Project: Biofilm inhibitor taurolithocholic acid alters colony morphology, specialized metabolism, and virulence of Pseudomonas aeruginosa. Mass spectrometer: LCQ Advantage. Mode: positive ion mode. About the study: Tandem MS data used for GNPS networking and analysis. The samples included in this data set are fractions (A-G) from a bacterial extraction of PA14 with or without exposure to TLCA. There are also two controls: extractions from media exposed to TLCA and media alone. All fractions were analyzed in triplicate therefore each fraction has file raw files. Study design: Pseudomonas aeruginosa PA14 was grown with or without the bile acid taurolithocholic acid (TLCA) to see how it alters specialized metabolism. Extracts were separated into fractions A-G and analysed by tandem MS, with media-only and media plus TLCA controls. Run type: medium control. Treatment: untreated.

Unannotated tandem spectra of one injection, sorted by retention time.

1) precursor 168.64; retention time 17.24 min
mz 93.11; rel_int 7
mz 108.97; rel_int 5
mz 124.75; rel_int 4
mz 126.91; rel_int 3
mz 131.65; rel_int 7
mz 136.20; rel_int 15
mz 136.87; rel_int 12
mz 140.88; rel_int 6
mz 150.80; rel_int 100
mz 154.41; rel_int 47
mz 160.63; rel_int 9
mz 168.71; rel_int 22

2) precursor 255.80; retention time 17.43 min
mz 136.96; rel_int 3
mz 142.47; rel_int 2
mz 143.08; rel_int 2
mz 184.75; rel_int 5
mz 193.07; rel_int 2
mz 194.52; rel_int 2
mz 206.96; rel_int 1
mz 219.01; rel_int 12
mz 236.86; rel_int 20
mz 238.02; rel_int 36
mz 238.76; rel_int 100

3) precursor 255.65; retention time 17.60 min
mz 126.74; rel_int 17
mz 154.59; rel_int 19
mz 158.80; rel_int 23
mz 181.21; rel_int 13
mz 208.35; rel_int 7
mz 218.93; rel_int 11
mz 220.86; rel_int 4
mz 226.98; rel_int 3
mz 236.80; rel_int 76
mz 238.75; rel_int 100
mz 243.98; rel_int 16

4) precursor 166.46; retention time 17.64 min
mz 82.78; rel_int 5
mz 119.95; rel_int 43
mz 120.90; rel_int 16
mz 124.61; rel_int 5
mz 130.95; rel_int 3
mz 133.69; rel_int 20
mz 134.75; rel_int 100
mz 138.51; rel_int 12
mz 148.69; rel_int 14
mz 149.45; rel_int 6
mz 150.65; rel_int 5
mz 151.64; rel_int 8
mz 152.60; rel_int 100
mz 166.56; rel_int 39

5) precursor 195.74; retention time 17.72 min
mz 88.81; rel_int 28
mz 104.84; rel_int 6
mz 106.83; rel_int 12
mz 132.75; rel_int 6
mz 134.05; rel_int 7
mz 162.04; rel_int 10
mz 162.79; rel_int 30
mz 163.70; rel_int 100
mz 176.91; rel_int 29
mz 177.87; rel_int 23
mz 178.95; rel_int 44
mz 181.15; rel_int 29
mz 181.95; rel_int 9
mz 196.06; rel_int 9

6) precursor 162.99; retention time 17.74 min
mz 86.93; rel_int 3
mz 88.62; rel_int 2
mz 99.81; rel_int 13
mz 104.86; rel_int 100
mz 106.62; rel_int 15
mz 116.87; rel_int 8
mz 117.80; rel_int 2
mz 119.59; rel_int 1
mz 130.63; rel_int 22
mz 131.95; rel_int 4
mz 144.90; rel_int 4
mz 149.70; rel_int 8

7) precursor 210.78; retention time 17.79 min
mz 90.75; rel_int 12
mz 93.00; rel_int 1
mz 148.87; rel_int 100
mz 174.67; rel_int 5
mz 182.80; rel_int 8
mz 185.73; rel_int 4
mz 192.66; rel_int 20
mz 193.87; rel_int 3

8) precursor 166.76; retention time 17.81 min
mz 56.76; rel_int 3
mz 119.90; rel_int 28
mz 130.56; rel_int 5
mz 133.82; rel_int 2
mz 134.61; rel_int 59
mz 137.86; rel_int 3
mz 138.80; rel_int 2
mz 148.52; rel_int 17
mz 152.55; rel_int 100
mz 153.81; rel_int 3
mz 154.85; rel_int 3
mz 164.71; rel_int 2
mz 166.65; rel_int 21

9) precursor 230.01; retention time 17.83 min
mz 123.69; rel_int 3
mz 165.84; rel_int 5
mz 191.63; rel_int 39
mz 194.77; rel_int 6
mz 197.52; rel_int 10
mz 211.87; rel_int 100
mz 212.66; rel_int 18

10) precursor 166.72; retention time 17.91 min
mz 91.53; rel_int 3
mz 93.04; rel_int 6
mz 104.86; rel_int 4
mz 109.03; rel_int 3
mz 119.89; rel_int 13
mz 120.95; rel_int 5
mz 134.59; rel_int 79
mz 137.73; rel_int 5
mz 138.95; rel_int 5
mz 148.73; rel_int 11
mz 151.53; rel_int 9
mz 152.49; rel_int 100
mz 166.65; rel_int 16

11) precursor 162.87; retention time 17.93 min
mz 90.81; rel_int 12
mz 92.85; rel_int 4
mz 104.93; rel_int 100
mz 106.76; rel_int 38
mz 117.09; rel_int 2
mz 130.74; rel_int 28
mz 132.81; rel_int 13
mz 145.02; rel_int 17
mz 147.95; rel_int 6
mz 148.68; rel_int 15

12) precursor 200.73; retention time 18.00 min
mz 94.70; rel_int 6
mz 112.65; rel_int 4
mz 128.85; rel_int 8
mz 144.09; rel_int 18
mz 156.52; rel_int 16
mz 159.23; rel_int 4
mz 168.38; rel_int 69
mz 172.75; rel_int 11
mz 182.03; rel_int 12
mz 182.81; rel_int 100
mz 183.77; rel_int 4
mz 200.61; rel_int 10
